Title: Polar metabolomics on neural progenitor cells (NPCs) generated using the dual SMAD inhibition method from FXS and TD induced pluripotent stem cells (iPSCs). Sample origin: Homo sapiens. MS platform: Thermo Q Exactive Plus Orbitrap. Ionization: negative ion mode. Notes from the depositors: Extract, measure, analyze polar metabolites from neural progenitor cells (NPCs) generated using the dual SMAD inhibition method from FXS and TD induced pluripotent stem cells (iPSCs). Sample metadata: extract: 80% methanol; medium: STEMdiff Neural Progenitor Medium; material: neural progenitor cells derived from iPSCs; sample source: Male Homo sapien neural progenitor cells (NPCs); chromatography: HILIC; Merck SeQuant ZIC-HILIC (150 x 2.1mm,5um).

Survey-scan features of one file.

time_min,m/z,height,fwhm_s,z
9.29,185.154,1.3e5,18,-
9.29,154.086,1.2e5,9,-
9.29,444.033,7.6e5,5,-
9.29,340.998,7.0e5,5,-
9.29,466.015,2.3e5,6,-
9.29,295.967,1.6e5,7,-
9.31,229.083,5.0e5,12,1
9.31,464.007,2.1e5,4,-
9.31,585.039,1.6e5,6,-
9.31,149.082,1.5e5,9,-
9.31,139.993,1.5e5,9,-
9.31,121.003,1.4e5,13,-
9.31,563.069,1.2e5,6,-
9.32,347.040,1.7e5,10,1
9.32,422.051,1.6e5,4,-
9.34,167.996,7.7e5,9,-
9.34,391.033,6.0e5,7,1
9.34,297.956,5.0e5,5,-
9.34,420.964,1.9e5,6,-
9.34,390.037,1.5e5,7,-
9.34,661.047,1.2e5,6,-
9.34,400.990,3.9e5,6,-
9.34,409.043,3.5e5,14,-
9.34,467.091,3.1e5,10,1
9.34,407.028,1.4e5,6,-
9.34,520.027,1.3e5,6,-
9.36,229.012,1.0e6,12,-
9.36,259.971,5.3e5,7,-
9.36,288.997,2.8e5,7,-
9.36,141.008,2.6e5,9,-
9.36,197.083,1.9e5,9,-
9.36,618.005,2.0e5,5,-
9.36,377.922,1.8e5,11,-
9.36,379.008,1.7e5,7,-
9.38,307.008,2.8e5,7,-
9.38,164.071,1.8e5,7,-
9.39,489.994,2.0e5,10,1
9.41,261.029,3.9e5,6,-
9.41,326.989,3.5e5,7,-
9.41,476.985,1.7e5,8,-
